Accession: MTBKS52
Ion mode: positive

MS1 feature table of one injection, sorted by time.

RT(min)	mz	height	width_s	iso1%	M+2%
10.32	703.267	1.9e1	3	-	-
10.32	734.249	1.9e1	4	-	-
10.32	515.281	7.8e1	5	-	-
10.32	704.768	4.8e1	4	-	-
10.32	733.223	3.6e1	5	-	-
10.32	1375.607	3.5e1	5	-	-
10.32	568.183	3.0e1	4	-	-
10.32	398.243	1.8e1	4	-	-
10.32	1377.568	1.7e1	5	-	-
10.33	366.124	7.9e1	8	-	-
10.33	368.120	7.1e1	7	33	-
10.33	243.202	4.6e1	6	-	-
10.33	571.203	3.7e1	5	-	-
10.33	615.254	3.4e1	5	-	-
10.33	1043.420	2.6e1	4	92	-
10.33	575.218	2.2e1	4	-	-
10.33	707.282	2.2e1	5	-	-
10.34	406.147	1.7e1	5	-	-
10.35	358.136	1.5e1	6	-	-
10.38	405.322	3.7e1	3	-	-
10.38	376.280	3.6e1	9	-	-
10.38	128.952	3.3e1	6	-	-
10.40	382.250	4.7e1	4	-	-
10.40	128.955	2.7e1	6	-	-
10.41	186.953	2.7e1	4	-	-
10.41	151.099	2.1e1	10	-	-
10.42	425.267	2.2e1	6	-	-
10.43	1032.435	5.7e1	7	54	-
10.43	336.245	3.7e1	4	-	-
10.43	158.003	3.2e1	10	-	-
10.43	184.983	2.5e1	9	-	-
10.47	186.959	2.6e1	8	-	-
10.47	143.960	2.0e1	6	-	-
10.49	545.248	2.0e1	3	-	-
10.50	452.213	6.8e1	6	-	-
10.50	1035.544	2.3e1	4	-	-
10.51	240.091	2.8e1	5	-	-
10.51	286.609	2.4e1	6	-	-
10.51	500.287	1.6e1	6	-	-
10.52	139.987	2.0e1	5	-	-
10.53	141.963	4.5e1	17	-	-
10.53	277.601	1.6e1	5	-	-
10.56	460.237	1.9e1	6	-	-
10.57	480.280	2.3e1	5	-	-
10.57	426.235	1.7e1	5	-	-
10.60	705.774	4.5e1	4	105	-
10.60	733.217	4.1e1	4	-	-
10.60	569.199	2.7e1	6	-	-
10.60	100.514	2.6e1	3	-	-
10.60	497.275	6.6e1	4	-	-
10.60	577.237	6.2e1	7	-	-
10.60	243.204	2.9e1	5	-	-
10.60	703.268	2.4e1	5	-	-
10.60	309.188	1.9e1	3	-	-
10.60	708.350	1.6e1	3	-	-
10.61	336.246	5.9e1	7	-	-
10.61	705.261	5.4e1	4	-	-
10.61	515.278	5.0e1	3	-	-
10.61	677.316	3.9e1	6	-	-
10.61	732.223	3.7e1	7	-	-
10.61	366.128	3.0e1	3	-	-
10.61	115.968	2.0e1	4	-	-
10.62	367.126	7.0e1	7	33	-
10.62	659.313	5.4e1	4	-	-
10.62	704.774	2.6e1	6	-	-
10.62	571.196	1.6e1	5	-	-
10.63	309.193	2.8e1	3	-	-
10.63	139.991	2.5e1	7	-	-
10.64	595.238	8.2e1	8	40	-
10.64	111.525	2.3e1	3	-	-
10.64	269.169	1.7e1	5	-	-
10.65	100.511	2.4e1	9	-	-
10.66	617.207	4.6e1	5	-	-
10.68	184.984	2.0e1	5	-	-
10.69	111.524	1.7e1	5	-	-
10.70	115.967	2.3e1	8	-	-
10.71	541.252	2.2e1	3	-	-
10.72	540.263	4.8e1	4	-	-
10.73	275.190	6.3e1	8	-	-
10.73	540.273	4.4e1	5	-	-
10.75	139.992	2.8e1	5	-	-
10.75	158.003	2.4e1	6	-	-
10.76	412.184	2.5e1	4	-	-
10.77	130.968	3.1e1	26	-	-
10.78	128.954	3.3e1	19	-	-
10.78	494.286	2.7e1	4	-	-
10.79	111.985	1.6e1	5	-	-
10.81	139.988	2.8e1	12	-	-
10.82	110.021	2.5e1	16	-	-
10.83	100.512	2.7e1	9	-	-
10.84	102.020	2.0e1	3	-	-
10.84	130.009	1.6e1	6	-	-
10.86	143.960	2.0e1	10	-	-
10.87	241.875	1.6e1	3	-	-
10.87	145.956	1.7e1	3	-	-
10.88	141.961	3.5e1	8	-	-
10.88	128.950	2.3e1	4	-	-
10.89	1046.443	2.1e1	8	54	-
10.91	184.983	2.4e1	4	-	-
10.92	158.005	3.0e1	13	-	-
